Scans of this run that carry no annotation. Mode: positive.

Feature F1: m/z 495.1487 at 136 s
Peak m/z | 118.0335 | 129.0248 | 138.0675 | 173.0694 | 180.0986 | 191.0367 | 195.0665 | 201.0401 | 205.1059 | 231.0787 | 239.0967 | 241.0763 | 245.1263 | 266.0897 | 292.9721 | 311.0833 | 337.1875 | 339.9525 | 361.8409 | 365.1171 | 369.0583 | 372.3612 | 375.1943 | 375.7461 | 377.3328 | 381.0508 | 417.2232 | 420.4257 | 438.0218 | 453.0589 | 470.0140 | 475.1905 | 490.9687 | 493.1567 | 495.1473
abundance | 7 | 6 | 7 | 4 | 5 | 7 | 9 | 7 | 7 | 6 | 10 | 5 | 6 | 5 | 5 | 6 | 5 | 6 | 4 | 4 | 8 | 4 | 8 | 4 | 5 | 10 | 9 | 8 | 7 | 6 | 6 | 5 | 4 | 4 | 100

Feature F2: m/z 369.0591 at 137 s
Peak m/z | 81.0324 | 88.9929 | 113.0624 | 127.1160 | 130.0673 | 130.9577 | 140.1120 | 148.9953 | 151.1506 | 158.9116 | 162.0882 | 168.0646 | 175.0407 | 182.0838 | 198.9706 | 242.9543 | 274.1840 | 281.1452 | 293.1460 | 307.1183 | 308.1005 | 309.0643 | 327.1380 | 333.0871 | 333.1374 | 342.2589 | 350.1391 | 358.1162 | 369.0596
abundance | 3 | 6 | 6 | 3 | 4 | 4 | 5 | 4 | 4 | 5 | 3 | 4 | 4 | 8 | 8 | 19 | 6 | 4 | 5 | 3 | 3 | 4 | 3 | 4 | 3 | 7 | 3 | 5 | 100

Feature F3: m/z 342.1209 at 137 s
Peak m/z | 89.0586 | 109.1026 | 127.1105 | 128.1144 | 133.0853 | 137.0650 | 163.0917 | 166.0567 | 189.1255 | 191.0885 | 206.0535 | 221.1396 | 231.0571 | 233.1070 | 235.1208 | 256.1400 | 267.1174 | 274.9015 | 278.1048 | 281.1380 | 323.1135 | 325.0880 | 327.1983 | 332.2014 | 340.2016
abundance | 6 | 21 | 100 | 7 | 27 | 12 | 8 | 7 | 7 | 5 | 7 | 7 | 5 | 7 | 6 | 6 | 6 | 8 | 7 | 7 | 7 | 11 | 30 | 7 | 7

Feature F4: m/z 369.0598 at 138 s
Peak m/z | 89.0593 | 127.1093 | 142.0038 | 144.1009 | 165.0532 | 181.8662 | 182.0808 | 184.0796 | 193.0918 | 198.9694 | 211.9358 | 231.0683 | 239.1323 | 242.9256 | 242.9547 | 244.9474 | 251.9275 | 254.9211 | 271.0863 | 284.9193 | 287.0648 | 297.1499 | 306.1818 | 318.1736 | 335.9807 | 367.0629 | 367.1244 | 367.1746 | 367.2839 | 369.0569
abundance | 6 | 8 | 5 | 7 | 4 | 8 | 13 | 5 | 6 | 7 | 6 | 5 | 4 | 5 | 36 | 5 | 4 | 5 | 5 | 6 | 5 | 4 | 7 | 5 | 10 | 4 | 14 | 5 | 5 | 100

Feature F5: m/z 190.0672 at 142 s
Peak m/z | 139.0499 | 146.0519 | 161.0633 | 163.0268 | 165.9808 | 167.9729 | 190.0680
abundance | 6 | 6 | 9 | 6 | 4 | 5 | 100

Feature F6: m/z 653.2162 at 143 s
Peak m/z | 111.1162 | 112.1170 | 127.1113 | 231.1686 | 309.0968 | 310.1075 | 327.1071
abundance | 100 | 13 | 8 | 4 | 25 | 7 | 7

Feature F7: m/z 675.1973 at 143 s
Peak m/z | 113.0967 | 128.1159 | 150.0778 | 199.0899 | 202.9619 | 210.1036 | 220.9721 | 249.1178 | 251.1179 | 252.1342 | 311.1268 | 313.0725 | 313.1839 | 320.9567 | 328.1145 | 331.0817 | 332.0855 | 333.1309 | 335.0746 | 346.1402 | 347.0798 | 347.1329 | 349.0958 | 350.0981 | 351.0943 | 359.0068 | 373.0819 | 384.9152 | 422.9506 | 437.9170 | 531.0303 | 565.1799 | 576.1251 | 605.1823 | 607.1964 | 617.0853
abundance | 6 | 7 | 8 | 6 | 17 | 7 | 58 | 5 | 7 | 7 | 5 | 5 | 5 | 7 | 6 | 63 | 10 | 7 | 5 | 5 | 8 | 5 | 100 | 10 | 16 | 4 | 6 | 6 | 5 | 6 | 5 | 6 | 5 | 6 | 5 | 5

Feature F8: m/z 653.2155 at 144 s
Peak m/z | 111.1164 | 112.1194 | 309.1018 | 327.1138
abundance | 100 | 8 | 26 | 15

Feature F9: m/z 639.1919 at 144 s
Peak m/z | 107.0892 | 149.0395 | 175.0555 | 185.0793 | 222.1239 | 239.0904 | 241.0685 | 252.0947 | 303.1115 | 313.1575 | 333.1361 | 345.1643 | 350.9016 | 371.0808 | 412.9083 | 419.0349 | 419.2221 | 437.1923 | 437.2357 | 437.2910 | 438.2389 | 439.2357 | 447.9220 | 461.2109 | 491.2592 | 493.2641 | 501.4305 | 523.2745 | 535.2307 | 538.0341 | 539.2768 | 557.2096 | 619.2094 | 623.2028 | 637.2108 | 639.1932
abundance | 3 | 3 | 2 | 2 | 3 | 6 | 2 | 2 | 3 | 3 | 2 | 3 | 2 | 2 | 2 | 2 | 3 | 3 | 27 | 2 | 10 | 5 | 2 | 2 | 2 | 2 | 3 | 3 | 5 | 2 | 2 | 2 | 10 | 4 | 3 | 100

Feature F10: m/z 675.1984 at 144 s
Peak m/z | 86.0967 | 170.0823 | 202.9633 | 220.9732 | 251.1217 | 275.1354 | 309.0958 | 331.0814 | 348.9709 | 349.0393 | 349.0910 | 350.0978 | 351.0864 | 352.0778 | 356.9654 | 420.9280 | 421.9593 | 533.9399 | 673.2421
abundance | 4 | 7 | 17 | 39 | 5 | 4 | 5 | 39 | 5 | 5 | 100 | 13 | 11 | 5 | 7 | 6 | 4 | 4 | 6

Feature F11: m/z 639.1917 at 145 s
Peak m/z | 93.0655 | 175.1109 | 211.0415 | 239.0833 | 261.1262 | 265.0999 | 275.0219 | 311.2477 | 333.1593 | 349.0922 | 349.1754 | 351.1674 | 365.0638 | 375.1701 | 377.8665 | 388.9054 | 401.1233 | 418.9702 | 419.9402 | 437.2346 | 438.2405 | 439.2423 | 459.2287 | 491.2556 | 505.3090 | 515.2307 | 535.2368 | 544.2302 | 547.4630 | 548.5038 | 557.2189 | 567.9431 | 619.1691 | 619.2062 | 620.2062 | 639.1891
abundance | 2 | 1 | 1 | 2 | 1 | 1 | 1 | 1 | 1 | 3 | 2 | 1 | 1 | 1 | 2 | 2 | 1 | 1 | 1 | 12 | 5 | 2 | 1 | 1 | 2 | 1 | 2 | 1 | 1 | 3 | 2 | 1 | 2 | 5 | 1 | 100

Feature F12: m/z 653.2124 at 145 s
Peak m/z | 111.1156 | 112.1207 | 199.0116 | 309.1023 | 310.1033 | 327.1187
abundance | 100 | 5 | 5 | 36 | 11 | 6

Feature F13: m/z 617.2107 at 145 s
Peak m/z | 186.9633 | 210.9263 | 227.9340 | 232.9224 | 243.9405 | 244.9236 | 245.9346 | 246.9187 | 247.9353 | 250.9125 | 266.9258 | 267.9434 | 274.9316 | 287.9502 | 288.9336 | 289.9407 | 291.9463 | 309.9519 | 329.9545 | 331.9552 | 349.9669 | 351.9633 | 393.9688 | 413.9811 | 414.9665 | 415.9735 | 437.2382 | 455.9916 | 475.9947 | 477.9330 | 477.9828 | 491.2429 | 519.2365 | 540.0074 | 558.0123 | 617.2077
abundance | 19 | 23 | 20 | 22 | 42 | 32 | 63 | 28 | 71 | 23 | 32 | 20 | 35 | 32 | 24 | 62 | 20 | 28 | 23 | 35 | 28 | 37 | 35 | 52 | 20 | 29 | 86 | 37 | 19 | 20 | 20 | 21 | 28 | 48 | 55 | 100

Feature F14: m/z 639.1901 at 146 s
Peak m/z | 111.1152 | 177.0762 | 183.0252 | 183.1808 | 195.0602 | 230.8816 | 239.0855 | 273.1763 | 279.0995 | 280.1670 | 287.1446 | 304.1463 | 305.0077 | 312.0754 | 322.0645 | 349.0916 | 416.1969 | 419.2298 | 436.6570 | 437.2354 | 438.2290 | 439.2411 | 440.2365 | 491.2550 | 493.2390 | 508.9939 | 524.2906 | 528.2257 | 535.2303 | 554.2096 | 557.2156 | 583.3403 | 619.2108 | 620.2039 | 636.1423 | 639.1901
abundance | 1 | 1 | 1 | 1 | 1 | 1 | 2 | 1 | 1 | 1 | 1 | 1 | 1 | 1 | 1 | 2 | 1 | 3 | 1 | 23 | 1 | 4 | 2 | 2 | 2 | 1 | 1 | 1 | 3 | 1 | 1 | 1 | 7 | 2 | 1 | 100

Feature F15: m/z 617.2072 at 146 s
Peak m/z | 125.9922 | 204.9789 | 232.9193 | 243.9398 | 244.9176 | 247.9325 | 248.9157 | 249.9277 | 265.9459 | 267.9388 | 268.9237 | 272.9352 | 274.9304 | 285.9602 | 287.9446 | 289.9357 | 290.0065 | 309.9569 | 330.9426 | 331.9485 | 332.9438 | 391.9715 | 393.9695 | 413.9770 | 437.2379 | 438.2383 | 455.9754 | 475.9875 | 477.9841 | 491.2525 | 519.2385 | 520.2473 | 539.9992 | 558.0097 | 602.0181 | 617.2073
abundance | 15 | 11 | 11 | 16 | 12 | 18 | 17 | 13 | 16 | 20 | 11 | 12 | 14 | 11 | 26 | 14 | 10 | 15 | 12 | 21 | 12 | 11 | 33 | 24 | 86 | 14 | 17 | 20 | 35 | 28 | 11 | 11 | 57 | 29 | 14 | 100

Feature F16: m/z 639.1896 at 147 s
Peak m/z | 84.0447 | 89.0566 | 150.1079 | 166.7921 | 177.1099 | 179.1075 | 221.0785 | 239.0856 | 254.1447 | 271.0411 | 274.1504 | 301.0924 | 302.0304 | 311.1602 | 338.9778 | 353.2191 | 371.0637 | 371.2299 | 419.2281 | 431.8457 | 437.2388 | 438.2386 | 438.4051 | 439.2657 | 453.0932 | 459.2147 | 479.4023 | 492.2453 | 507.0344 | 519.2594 | 535.2399 | 557.2209 | 588.0781 | 619.1979 | 620.2135 | 639.1901
abundance | 2 | 3 | 3 | 2 | 3 | 4 | 3 | 3 | 3 | 4 | 3 | 4 | 4 | 3 | 3 | 2 | 3 | 10 | 3 | 3 | 33 | 7 | 3 | 2 | 3 | 9 | 3 | 5 | 2 | 4 | 7 | 6 | 3 | 4 | 2 | 100

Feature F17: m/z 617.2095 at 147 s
Peak m/z | 156.0135 | 220.9749 | 225.9348 | 232.9211 | 243.9416 | 245.9332 | 246.9172 | 247.9316 | 248.9792 | 265.9425 | 267.9397 | 269.9410 | 271.0295 | 285.9541 | 287.9425 | 288.9267 | 289.9409 | 290.9240 | 331.0778 | 331.9493 | 332.9264 | 349.0903 | 349.9583 | 351.9643 | 353.9567 | 393.9734 | 413.9807 | 437.2309 | 455.9892 | 477.1414 | 477.9897 | 491.2510 | 519.2515 | 540.0014 | 558.0181 | 617.2083
abundance | 43 | 46 | 27 | 27 | 23 | 36 | 71 | 58 | 24 | 21 | 32 | 35 | 45 | 41 | 56 | 33 | 22 | 29 | 46 | 46 | 27 | 44 | 22 | 48 | 21 | 72 | 58 | 41 | 31 | 21 | 54 | 25 | 25 | 100 | 55 | 70

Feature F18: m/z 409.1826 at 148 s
Peak m/z | 349.1818 | 407.1883 | 409.1839
abundance | 3 | 31 | 100

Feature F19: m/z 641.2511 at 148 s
Peak m/z | 89.0588 | 133.0855 | 156.0112 | 177.1124 | 271.0318 | 371.2275 | 372.2324
abundance | 16 | 17 | 12 | 10 | 8 | 100 | 12

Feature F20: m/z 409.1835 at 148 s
Peak m/z | 349.1837 | 407.1889 | 409.1853
abundance | 12 | 100 | 25

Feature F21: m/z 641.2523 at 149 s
Peak m/z | 89.0597 | 133.0853 | 156.0128 | 177.1127 | 271.0316 | 371.2281 | 372.2328
abundance | 13 | 29 | 13 | 10 | 14 | 100 | 22

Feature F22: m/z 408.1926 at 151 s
Peak m/z | 349.1826 | 350.1876 | 408.1929
abundance | 72 | 13 | 100

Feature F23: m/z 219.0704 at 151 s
Peak m/z | 90.0155 | 104.0310 | 117.0415 | 119.0017 | 133.0185 | 135.0502 | 137.0935 | 137.1307 | 139.0508 | 146.0467 | 148.0563 | 149.0534 | 149.9136 | 154.0255 | 155.0485 | 159.0415 | 160.0375 | 161.0643 | 163.0262 | 168.0535 | 170.1181 | 177.0193 | 177.0477 | 181.0363 | 181.0582 | 186.0361 | 189.9753 | 190.0674 | 194.9291 | 195.0552 | 196.9530 | 205.0441 | 219.0703
abundance | 3 | 4 | 3 | 2 | 5 | 3 | 2 | 4 | 7 | 3 | 11 | 3 | 3 | 3 | 4 | 1 | 3 | 17 | 4 | 12 | 2 | 2 | 6 | 3 | 7 | 2 | 4 | 15 | 2 | 2 | 2 | 2 | 100

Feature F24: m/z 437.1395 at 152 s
Peak m/z | 125.0971 | 165.0111 | 173.0732 | 178.0550 | 178.9734 | 181.9470 | 200.1044 | 204.0667 | 226.0394 | 237.9540 | 242.1389 | 247.0829 | 257.1831 | 265.0914 | 273.0210 | 277.1002 | 279.1216 | 285.9731 | 291.0714 | 293.1016 | 295.1082 | 315.8488 | 318.9265 | 321.0892 | 322.1284 | 323.1742 | 329.9366 | 342.3030 | 351.7003 | 366.9866 | 379.1249 | 427.8828 | 435.1817 | 435.2191 | 435.2752 | 437.1408
abundance | 4 | 2 | 3 | 2 | 2 | 1 | 2 | 2 | 2 | 2 | 2 | 2 | 2 | 2 | 2 | 3 | 2 | 2 | 2 | 3 | 2 | 2 | 3 | 2 | 2 | 2 | 2 | 1 | 2 | 2 | 9 | 1 | 2 | 4 | 2 | 100

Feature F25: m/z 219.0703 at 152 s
Peak m/z | 120.0239 | 133.0343 | 139.0514 | 142.0399 | 143.9769 | 145.0223 | 146.0419 | 157.9052 | 159.0511 | 161.0623 | 163.0257 | 165.0874 | 168.0513 | 168.9559 | 181.0612 | 187.0235 | 190.0691 | 205.1164 | 211.9874 | 219.0703
abundance | 5 | 5 | 4 | 4 | 3 | 4 | 12 | 4 | 9 | 5 | 3 | 5 | 29 | 2 | 10 | 4 | 33 | 4 | 3 | 100

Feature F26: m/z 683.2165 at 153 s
Peak m/z | 128.9539 | 155.0827 | 156.0759 | 239.0649 | 239.0893 | 243.1216 | 252.1402 | 268.9115 | 280.0200 | 283.1104 | 311.1645 | 316.1765 | 331.1803 | 332.1998 | 345.1577 | 439.1670 | 460.0183 | 463.2501 | 481.2573 | 482.2734 | 482.3966 | 513.0248 | 532.3417 | 535.4801 | 558.0500 | 565.2773 | 579.2669 | 581.2747 | 591.8170 | 601.2502 | 606.2993 | 640.8760 | 663.2353 | 665.2491 | 680.2168 | 683.2156
abundance | 4 | 5 | 4 | 4 | 6 | 4 | 5 | 4 | 8 | 8 | 6 | 4 | 10 | 5 | 4 | 4 | 4 | 6 | 15 | 20 | 6 | 4 | 4 | 4 | 6 | 6 | 7 | 7 | 4 | 4 | 6 | 4 | 8 | 5 | 5 | 100

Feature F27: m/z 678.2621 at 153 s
Peak m/z | 222.0782 | 241.0944 | 259.1154 | 277.0507 | 277.0988 | 287.8433 | 303.1313 | 387.0224 | 415.2218 | 419.1860 | 443.1473 | 453.2079 | 459.2170 | 481.2607 | 482.2593 | 483.3077 | 497.2209 | 522.0413 | 527.1173 | 535.2820 | 536.2686 | 557.1813 | 563.2833 | 580.2703 | 581.2152 | 581.2775 | 585.4276 | 595.2476 | 643.2179 | 649.0563 | 658.2838 | 661.2328 | 662.2365 | 663.2394 | 669.7888 | 675.2186
abundance | 6 | 7 | 8 | 6 | 12 | 6 | 6 | 6 | 6 | 6 | 6 | 6 | 6 | 100 | 23 | 10 | 11 | 6 | 6 | 20 | 11 | 7 | 21 | 6 | 6 | 11 | 6 | 8 | 8 | 9 | 8 | 58 | 19 | 11 | 7 | 6

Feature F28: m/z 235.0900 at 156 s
Peak m/z | 89.0635 | 116.9651 | 132.9765 | 133.0899 | 134.9736 | 138.0319 | 139.0448 | 145.9612 | 147.0376 | 147.0938 | 152.0623 | 156.9767 | 160.0435 | 161.0536 | 168.0544 | 176.9814 | 181.0621 | 182.0599 | 183.0743 | 190.0842 | 191.0695 | 196.0858 | 204.0387 | 204.0720 | 205.0130 | 205.0914 | 206.0284 | 207.0177 | 207.0462 | 212.9541 | 213.0769 | 213.9233 | 223.0266 | 231.9359 | 233.1676 | 235.0908
abundance | 3 | 5 | 3 | 3 | 4 | 5 | 5 | 2 | 31 | 2 | 3 | 3 | 8 | 3 | 3 | 3 | 3 | 5 | 6 | 3 | 4 | 3 | 3 | 12 | 12 | 7 | 4 | 2 | 3 | 3 | 15 | 2 | 5 | 3 | 3 | 100

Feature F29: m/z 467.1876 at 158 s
Peak m/z | 407.1894 | 465.1943
abundance | 18 | 100

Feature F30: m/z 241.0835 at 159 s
Peak m/z | 104.0312 | 108.0327 | 115.0068 | 119.0003 | 119.0905 | 126.0504 | 133.0202 | 139.0534 | 141.0531 | 146.0410 | 148.0569 | 158.9291 | 159.0385 | 161.0641 | 161.0942 | 163.0266 | 168.0545 | 169.0313 | 169.0550 | 177.0442 | 179.1105 | 181.0614 | 183.0793 | 189.0917 | 190.0677 | 194.0326 | 195.0546 | 203.0752 | 207.0516 | 212.0828 | 213.0794 | 218.0924 | 225.0728 | 225.1053 | 233.0665 | 241.0844
abundance | 3 | 4 | 3 | 4 | 3 | 5 | 4 | 6 | 3 | 6 | 6 | 3 | 3 | 26 | 3 | 3 | 25 | 5 | 6 | 7 | 5 | 10 | 12 | 7 | 10 | 3 | 4 | 15 | 9 | 32 | 4 | 3 | 4 | 4 | 4 | 100

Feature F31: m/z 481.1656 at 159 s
Peak m/z | 95.0454 | 126.0716 | 140.0684 | 145.0173 | 168.0873 | 180.1045 | 187.0358 | 197.0715 | 207.0522 | 216.0370 | 223.0795 | 228.1398 | 231.0858 | 247.0961 | 249.1116 | 251.0814 | 253.1366 | 277.0880 | 291.1101 | 292.1224 | 317.1805 | 335.1357 | 361.1153 | 385.1336 | 389.1273 | 406.1999 | 417.0190 | 423.1565 | 437.1676 | 439.2301 | 445.1826 | 467.2164 | 469.3910 | 478.2144 | 479.2404 | 481.1672
abundance | 1 | 1 | 2 | 1 | 2 | 3 | 1 | 1 | 2 | 1 | 1 | 1 | 1 | 1 | 1 | 3 | 1 | 1 | 1 | 1 | 1 | 3 | 2 | 1 | 1 | 2 | 2 | 4 | 2 | 1 | 2 | 2 | 2 | 2 | 4 | 100

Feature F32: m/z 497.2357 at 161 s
Peak m/z | 99.0483 | 134.0832 | 159.1160 | 165.9800 | 177.1136 | 183.0761 | 188.0737 | 233.0742 | 234.1055 | 270.8713 | 297.0553 | 298.9531 | 317.1140 | 343.1060 | 343.7693 | 359.1648 | 407.1680 | 410.0437 | 416.7361 | 446.2203 | 464.0354 | 480.1433 | 486.1754 | 495.2401 | 497.2357
abundance | 1 | 1 | 1 | 1 | 1 | 1 | 1 | 1 | 1 | 1 | 1 | 1 | 1 | 1 | 1 | 1 | 1 | 1 | 1 | 1 | 1 | 1 | 1 | 4 | 100

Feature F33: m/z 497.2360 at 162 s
Peak m/z | 437.2375 | 495.2418 | 497.2368
abundance | 3 | 38 | 100

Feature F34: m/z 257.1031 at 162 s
Peak m/z | 89.0599 | 132.9648 | 135.0264 | 138.0337 | 146.0385 | 147.0388 | 153.0249 | 156.0431 | 160.0474 | 160.9871 | 161.0659 | 163.0316 | 165.0220 | 178.9995 | 182.0598 | 192.0104 | 202.9992 | 204.0707 | 205.0154 | 205.0938 | 206.0205 | 212.9773 | 213.0784 | 214.7800 | 222.0195 | 225.0869 | 235.0913 | 247.7760 | 248.0392 | 249.0416 | 257.1035
abundance | 9 | 4 | 4 | 7 | 6 | 44 | 5 | 7 | 34 | 6 | 5 | 8 | 5 | 14 | 28 | 7 | 7 | 24 | 19 | 7 | 6 | 7 | 6 | 5 | 7 | 4 | 16 | 5 | 4 | 16 | 100

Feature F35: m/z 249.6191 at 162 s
Peak m/z | 89.0583 | 126.0478 | 139.0513 | 145.0166 | 161.0637 | 163.0267 | 174.0711 | 181.0367 | 182.0736 | 183.0782 | 189.0425 | 196.0864 | 205.0918 | 207.0551 | 208.0632 | 218.1024 | 225.0668 | 227.1041 | 233.0713
abundance | 6 | 4 | 15 | 8 | 26 | 17 | 6 | 5 | 4 | 33 | 14 | 9 | 20 | 33 | 8 | 7 | 4 | 100 | 13

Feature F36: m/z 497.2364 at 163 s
Peak m/z | 437.2366 | 495.2411 | 497.2389
abundance | 13 | 100 | 14

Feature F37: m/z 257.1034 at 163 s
Peak m/z | 139.0522 | 146.0391 | 147.0378 | 147.0989 | 148.0563 | 151.0222 | 155.0477 | 158.9750 | 160.0475 | 161.0650 | 165.0195 | 175.9883 | 178.9974 | 181.0613 | 182.0600 | 186.9812 | 196.0798 | 203.0743 | 204.0694 | 205.0131 | 205.0684 | 205.0905 | 207.0480 | 210.9824 | 212.0846 | 225.0882 | 227.1056 | 228.1048 | 233.0659 | 234.0953 | 235.0901 | 239.1164 | 239.1418 | 249.0391 | 251.0779 | 257.1024
abundance | 17 | 13 | 31 | 6 | 6 | 6 | 14 | 11 | 23 | 31 | 7 | 7 | 11 | 12 | 25 | 8 | 7 | 14 | 21 | 18 | 6 | 36 | 10 | 7 | 8 | 10 | 29 | 10 | 9 | 11 | 9 | 6 | 8 | 13 | 14 | 100

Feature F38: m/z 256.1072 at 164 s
Peak m/z | 98.9656 | 120.8760 | 126.0426 | 127.0015 | 133.0143 | 133.0356 | 133.0904 | 139.0550 | 141.0301 | 147.0402 | 160.0533 | 161.0647 | 163.0272 | 165.0301 | 168.0535 | 174.0852 | 177.0363 | 178.0464 | 178.9949 | 181.0385 | 183.0749 | 190.0683 | 194.0587 | 196.0735 | 202.9976 | 205.0907 | 212.0829 | 212.9783 | 213.9230 | 213.9820 | 228.1034 | 232.0556 | 234.0903 | 249.0404 | 251.0783 | 256.1079
abundance | 5 | 7 | 4 | 4 | 3 | 5 | 7 | 11 | 5 | 4 | 7 | 16 | 6 | 4 | 14 | 6 | 4 | 5 | 5 | 4 | 25 | 5 | 4 | 4 | 6 | 13 | 4 | 4 | 5 | 5 | 7 | 5 | 4 | 9 | 13 | 100

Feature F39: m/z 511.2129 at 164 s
Peak m/z | 393.2101 | 451.2144 | 509.2205 | 511.2176
abundance | 5 | 15 | 100 | 13

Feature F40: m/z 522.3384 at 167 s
Peak m/z | 89.0590 | 133.0854 | 177.1115 | 221.1378 | 271.1305 | 503.3059 | 504.3088 | 505.3113 | 520.3326 | 522.3365
abundance | 41 | 43 | 21 | 7 | 4 | 100 | 22 | 5 | 87 | 5

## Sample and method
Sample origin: Homo sapiens
Mass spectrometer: maXis impact HD
Material: stool (fecal swab)
Extract: 90% ethanol-water
Method: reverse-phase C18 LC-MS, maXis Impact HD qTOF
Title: American Gut Phase 1 - Metabolomics
Repository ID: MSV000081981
